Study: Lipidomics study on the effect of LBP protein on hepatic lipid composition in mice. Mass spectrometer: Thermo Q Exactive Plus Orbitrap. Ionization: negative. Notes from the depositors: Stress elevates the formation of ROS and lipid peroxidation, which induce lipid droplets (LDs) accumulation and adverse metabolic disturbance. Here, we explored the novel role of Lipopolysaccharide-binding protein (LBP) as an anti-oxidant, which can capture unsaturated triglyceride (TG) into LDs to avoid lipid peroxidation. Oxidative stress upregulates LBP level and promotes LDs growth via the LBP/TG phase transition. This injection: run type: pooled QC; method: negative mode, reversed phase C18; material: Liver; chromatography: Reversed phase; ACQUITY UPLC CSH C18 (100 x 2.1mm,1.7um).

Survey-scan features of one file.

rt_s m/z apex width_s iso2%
100 500.2782 1.5e8 13 5
100 1001.5653 1.7e6 10 -
101 450.2625 5.8e6 13 -
101 504.3097 4.9e6 13 -
101 1019.6118 3.6e6 10 22
103 339.1998 2.1e6 12 -
104 476.2781 6.0e7 12 4
104 483.2728 8.9e6 10 11
104 388.2527 6.8e6 10 -
105 509.2882 4.5e6 13 -
105 526.3155 1.6e6 10 -
105 615.3466 1.6e6 25 -
106 590.3470 6.5e6 10 -
106 527.2972 2.3e6 18 -
110 293.2122 2.2e6 12 -
112 473.2826 3.3e6 9 6
113 502.2945 2.8e6 12 -
114 366.2648 1.9e6 11 -
118 540.3302 3.8e8 12 5
118 1035.6644 1.6e7 11 20
118 480.3097 1.6e7 12 4
118 608.3189 2.0e6 13 -
120 528.3094 2.0e6 13 44
121 584.3206 1.9e6 13 -
122 1061.6802 3.0e6 13 26
124 566.3465 5.6e7 16 6
124 947.6116 1.1e7 9 13
124 295.2277 5.0e6 24 -
124 336.2545 2.6e6 11 -
124 506.3250 1.8e6 16 -
124 255.2328 1.8e6 15 -
125 452.2783 2.4e8 13 4
125 905.5647 4.3e6 9 17
126 552.2032 1.9e6 11 -
128 973.6273 4.1e6 12 14
130 931.5802 3.0e6 8 16
132 478.2938 1.3e8 12 4
132 342.2648 1.9e6 10 -
132 458.2732 1.5e6 10 -
133 350.2700 3.3e6 12 -
138 511.3040 2.5e6 12 6
138 504.3098 1.6e6 13 -
140 554.3465 7.0e6 12 6
141 436.2833 8.8e6 14 3
141 451.2872 2.5e6 16 -
144 453.1949 1.7e6 13 7
146 410.2734 4.7e6 11 3
146 271.2278 2.1e6 12 -
148 401.1425 9.8e6 9 4
148 466.2938 9.0e6 12 4
148 462.2991 3.9e6 11 3
148 312.2543 3.6e6 11 2
148 301.2171 3.4e6 11 2
149 474.3014 1.6e6 12 7
157 377.1425 7.6e6 11 3
157 297.2434 5.5e6 11 2
157 338.2700 3.0e6 9 3
157 654.3600 1.5e6 10 18
164 568.3620 1.7e8 12 6
164 508.3407 5.6e6 13 5
164 1091.7267 4.4e6 10 20
165 326.2700 9.3e6 12 3
165 271.2278 3.1e6 11 -
165 378.3013 2.5e6 12 -
165 636.3501 2.3e6 13 -
165 450.3011 2.2e6 14 -
165 440.3169 2.0e6 10 6
167 327.2329 5.6e7 11 3
167 426.3016 7.5e6 9 4
167 655.4738 3.3e6 9 12
167 612.3532 2.0e6 13 -
169 352.2857 1.0e7 9 3
169 514.1664 2.6e6 15 11
171 1003.6745 4.6e6 9 16
171 754.3910 3.9e6 12 20
172 386.2735 1.5e7 8 5
172 427.1582 1.4e7 15 6
172 416.3171 2.0e6 9 -
173 480.3094 3.3e8 14 4
173 961.6277 1.1e7 10 17
173 580.2353 2.3e6 9 13
176 480.2770 1.6e6 18 -
180 635.5072 2.1e6 8 11
180 427.2870 2.0e6 17 -
180 340.2856 1.8e6 9 -
181 392.3171 7.7e6 9 4
181 506.3250 4.8e6 12 -
181 548.2972 3.4e6 23 5
181 429.1949 2.4e6 12 -
181 353.1424 2.0e6 16 -
181 724.4593 1.9e6 9 14
181 517.3189 1.5e6 13 -
183 412.2891 1.9e7 11 4
183 370.2961 1.5e6 9 -
184 667.5336 1.1e7 11 9
184 666.5371 2.7e6 11 -
184 490.1662 1.8e6 12 8
185 303.2328 2.2e7 12 2
185 403.1582 1.3e7 13 4
185 706.3910 2.2e6 11 20
189 693.5491 6.2e6 18 12
189 692.5524 1.5e6 18 -
191 429.1738 3.6e6 7 6
193 719.5649 5.0e6 10 12
194 329.2485 5.5e6 9 3
196 477.3045 3.2e6 9 17
196 265.1478 3.2e6 29 6
196 342.2471 3.1e6 10 5
196 313.2384 3.0e6 10 -
196 424.1559 2.9e6 21 -
197 379.1582 2.0e7 17 3
197 279.2328 1.6e7 12 2
197 463.2889 1.4e7 8 3
197 354.3013 1.2e7 9 3
197 231.9313 6.7e6 14 -
197 494.3252 6.2e6 20 5
197 658.3913 4.9e6 17 15
197 466.1663 4.6e6 13 6
197 582.3783 4.0e6 9 7
197 452.2783 3.7e6 13 -
197 524.2782 1.9e6 14 7
198 464.3143 2.3e7 9 4
198 642.3964 2.3e6 16 17
198 708.4883 2.0e6 10 13
202 402.3013 2.2e7 9 4
205 299.2590 2.1e6 9 -
208 561.3583 2.8e6 11 6
208 380.3169 2.4e6 11 -
212 329.2485 3.5e6 11 3
213 429.1738 4.3e6 10 5
216 428.3169 5.4e6 11 5
216 587.3742 2.8e6 10 6
219 405.1738 3.5e6 14 4
221 368.3169 3.2e6 11 3
227 465.3042 2.9e7 12 3
228 533.2918 1.7e6 14 5
242 431.1894 5.1e6 8 5
248 331.2642 1.6e6 11 3
249 355.1581 1.6e7 14 2
249 231.9313 7.3e6 25 -
249 610.3911 4.5e6 11 12
249 467.3201 4.5e6 14 4
249 414.3047 3.3e6 10 4
249 442.1664 2.7e6 12 6
249 508.3407 1.9e6 16 6
251 400.1559 2.1e6 14 5
252 255.2328 3.5e6 14 2
252 594.3964 2.5e6 11 -
257 636.4068 1.9e6 7 14
259 479.3199 7.7e6 11 -
259 265.1478 3.2e6 26 -
259 426.1716 2.2e6 20 6
260 468.1819 3.9e6 12 7
260 662.4226 3.1e6 15 14
263 381.1738 1.4e7 18 4
263 281.2484 9.2e6 12 2
263 480.3091 4.0e6 14 6
263 451.3252 2.4e6 14 4
263 452.2784 1.8e6 14 4
264 791.5837 4.5e6 15 13
264 357.2799 1.7e6 8 5
265 723.5960 4.5e7 11 11
265 722.5995 1.0e7 11 -
267 457.2262 1.6e6 14 -
283 407.1895 2.4e6 13 5
286 736.5194 2.7e7 12 14
290 762.5351 2.1e6 12 16
331 443.2475 7.7e6 8 11
332 865.5029 1.9e7 10 18
349 841.5028 3.4e7 7 16
349 383.1895 1.6e7 11 3
349 479.3564 7.0e6 8 4
349 767.4873 2.6e6 7 12
349 265.1478 2.6e6 11 4
349 605.4067 1.8e6 8 9
349 791.4875 1.6e6 11 -
350 231.9313 4.5e6 7 -
350 666.4543 3.2e6 8 16
350 470.1977 2.0e6 8 7
352 283.2641 1.6e6 8 -
353 867.5182 4.3e6 7 15
354 602.4466 5.7e6 8 -
354 560.4358 3.0e6 8 6
354 913.5843 2.1e6 7 -
356 961.6058 7.4e6 7 21
356 915.5992 5.7e6 7 21
356 409.2051 4.3e6 7 4
357 817.5031 3.6e7 8 15
357 951.5770 5.0e6 7 45
363 505.3324 3.4e6 7 8
364 604.4623 5.6e6 8 8
368 764.5508 1.2e7 8 16
375 793.5031 7.8e6 8 14
377 867.5185 3.5e6 8 18
385 769.5028 1.3e7 8 13
390 618.4778 4.5e6 8 8
390 574.4515 3.3e6 7 6
393 843.5186 1.6e6 8 16
397 869.5343 1.6e6 8 14
410 819.5188 1.9e7 7 14
413 845.5342 2.2e6 8 20
414 743.4872 1.5e6 8 -
417 922.5614 2.4e6 8 20
418 798.5296 2.7e6 18 -
424 821.5342 2.5e6 14 -
425 795.5187 8.7e6 7 13
425 816.5404 2.8e6 8 12
427 588.4672 6.7e6 7 7
427 822.5313 6.0e6 8 -
429 769.5029 2.1e7 7 -
429 881.5191 3.5e6 7 15
431 824.5452 1.1e7 7 14
433 834.5085 3.0e6 7 17
433 249.9779 1.6e6 6 -
435 848.5451 1.4e7 10 16
435 898.5610 7.5e6 8 18
436 771.5183 1.8e7 8 13
438 745.5506 3.1e6 7 11
445 798.5298 6.2e6 7 13
445 734.4772 2.0e6 7 -
446 793.5031 7.7e6 7 23
446 806.4979 1.6e6 25 -
447 857.5189 4.3e7 8 15
447 231.9313 1.7e6 8 -
447 790.5035 1.7e6 8 -
450 874.5606 3.9e7 8 16
453 760.4926 2.3e7 7 13
453 810.5086 4.9e6 7 15
453 821.5339 3.4e6 8 -
453 819.5187 2.0e6 7 -
453 818.5564 1.7e6 7 14
454 824.5454 1.7e7 8 15
454 883.5344 1.1e7 8 16
456 848.5451 9.9e6 7 -
457 774.5295 1.4e7 8 12
458 833.5192 1.2e7 8 14
462 836.5453 7.8e6 5 14
464 769.5030 1.0e7 7 13
464 733.5507 6.0e6 7 11
464 859.5344 4.5e6 7 15
465 800.5451 4.2e7 11 14
468 850.5606 4.5e7 7 15
468 786.5085 3.4e7 7 15
471 824.5457 2.5e7 8 -
471 795.5186 2.5e6 8 -
472 736.4928 1.8e7 7 11
472 876.5760 2.3e6 7 17
474 823.5502 3.7e6 7 -
475 745.5030 3.2e7 7 12
475 760.4925 1.5e7 8 -
480 826.5607 8.8e7 8 15
480 771.5187 8.2e6 10 -
480 894.5478 1.6e6 10 15
482 748.4919 6.5e6 7 13
482 812.5469 6.1e6 7 13
483 871.5344 3.8e6 7 16
484 712.4926 9.5e6 7 11
484 1191.7708 1.6e6 6 29
487 762.5082 2.3e7 7 13
487 773.5339 1.1e7 5 12
489 736.4928 1.5e7 7 -
489 774.5074 2.1e6 7 14
489 838.5609 2.1e6 10 17
491 800.5451 6.4e7 7 13
493 788.5468 1.3e7 6 -
495 918.5486 2.0e6 11 -
497 850.5603 5.5e8 7 16
497 1656.1224 1.9e7 7 54
497 212.6401 6.2e6 7 -
497 790.5393 3.9e6 7 -
497 212.8908 3.2e6 7 -
497 212.6467 2.6e6 7 -
501 1553.1281 2.3e6 6 53
501 814.5618 1.7e6 9 -
502 747.5662 6.0e7 7 11
503 894.5505 1.1e8 7 17
503 876.5764 6.6e7 7 16
503 770.5131 8.8e6 7 23
503 724.4928 5.7e6 7 13
503 909.5504 3.5e6 8 22
505 738.5085 6.3e7 7 11
505 788.5232 8.2e6 5 -
505 838.5390 6.3e6 5 15
505 747.5001 5.3e6 8 19
505 736.4932 4.7e6 7 -
505 773.5330 4.1e6 7 -
505 950.5772 3.8e6 5 19
505 709.4819 3.7e6 7 -
505 675.5204 3.0e6 5 -
505 531.3498 3.0e6 8 -
505 924.5611 2.9e6 13 20
505 786.5082 2.9e6 7 -
505 844.5499 2.7e6 5 -
505 812.5238 2.5e6 5 22
505 383.3530 2.5e6 7 -
505 720.4976 2.4e6 5 -
505 760.4909 2.3e6 7 -
505 799.5500 2.2e6 7 -
505 774.5106 1.6e6 7 24
505 480.3098 1.6e6 7 -
505 782.5345 1.5e6 5 -
506 762.5082 5.4e7 7 14
506 744.4977 3.9e6 5 -
506 745.5031 3.2e6 7 -
506 816.5778 1.8e6 5 -
507 920.5667 1.4e7 6 19
507 750.5061 1.2e7 5 14
509 249.9779 7.5e6 5 -
509 235.9258 6.2e6 6 -
509 530.2702 2.4e6 6 -
509 485.2728 2.2e6 8 -
509 486.2788 1.5e6 9 -
510 790.5395 2.4e7 7 15
510 712.4927 1.4e7 12 10
510 585.3296 6.3e6 5 20
510 759.5191 1.9e6 10 16
510 248.9731 1.7e6 19 -
513 776.5456 2.6e7 6 13
514 835.5329 2.7e6 18 8
515 821.5354 1.9e6 5 -
515 554.4792 1.6e6 5 -
516 826.5607 4.6e8 8 15
516 1608.1219 1.3e7 6 51
516 206.6401 5.3e6 8 -
516 766.5406 3.1e6 6 10
516 206.8908 2.6e6 8 -
516 206.6463 2.3e6 8 -
517 1544.0694 1.5e7 9 47
517 1667.1127 2.7e6 5 -
519 885.5502 2.0e8 6 16
519 221.3875 2.2e6 6 -
519 1649.0659 2.0e6 8 68
520 762.5080 7.6e8 8 13
520 1526.0226 2.4e7 5 42
523 852.5762 8.4e7 6 16
523 834.5290 4.3e6 35 -
523 1570.0849 4.1e6 6 55
523 864.5766 2.2e6 6 -
524 870.5492 3.3e6 12 -
524 1552.0374 2.9e6 5 61
524 878.5913 1.9e6 7 -
525 788.5243 2.2e8 7 14
525 747.5190 6.3e7 6 12
525 580.4954 7.1e6 5 -
525 834.5674 3.1e6 5 -
526 1547.0881 5.3e6 5 -
526 861.5498 4.6e6 6 -
526 1520.0692 3.7e6 6 56
526 1584.1221 1.5e6 8 -
528 1560.1222 3.2e7 6 48
528 803.6529 2.2e6 7 -
529 802.5605 7.1e8 8 14
529 200.6400 7.7e6 8 -
529 742.5395 5.8e6 8 -
529 200.8908 3.7e6 8 -
529 200.6460 3.5e6 8 -
529 896.5657 2.4e6 5 -
529 699.4968 2.1e6 11 -
529 200.8969 1.8e6 8 -
530 766.5394 1.5e6 9 -
532 797.5346 5.2e6 7 -
532 744.5643 4.1e6 5 -
532 749.5808 2.7e6 7 -
532 794.5357 1.8e6 8 -
533 864.5767 8.2e6 7 17
533 1586.1358 3.5e6 8 55
533 814.5389 2.3e6 5 -
533 846.5503 1.6e6 5 -
534 828.5765 1.3e8 7 14
534 688.4922 2.7e6 7 -
534 1173.7611 1.9e6 4 -
536 810.5293 7.0e6 36 16
536 1522.0841 3.4e6 9 49
537 738.5082 5.0e8 7 12
537 1478.0231 1.2e7 5 43
537 1496.0698 5.3e6 7 51
537 806.4967 1.7e6 7 -
538 1175.7766 5.5e6 5 36
538 836.5815 2.4e6 5 16
538 1221.7825 2.1e6 5 -
540 1504.0378 2.6e6 8 39
540 761.5828 1.8e6 7 -
541 840.5768 4.1e6 7 -
542 764.5237 2.7e8 8 13
542 773.5338 2.2e7 7 15
542 1530.0539 3.6e6 5 53
542 606.5109 2.0e6 5 -
542 862.5962 1.7e6 8 -
542 832.5113 1.6e6 7 -
544 852.5762 2.7e7 8 -
544 887.5656 4.2e6 7 17
545 790.5366 7.5e6 7 15
545 797.6043 2.2e6 7 -
546 810.5669 5.2e6 5 13
546 831.5855 2.4e6 7 -
548 1498.0850 2.0e6 5 37
549 714.5080 3.6e8 7 11
549 746.5135 5.5e7 5 13
549 1430.0236 6.4e6 5 39
549 899.5657 2.1e6 7 20
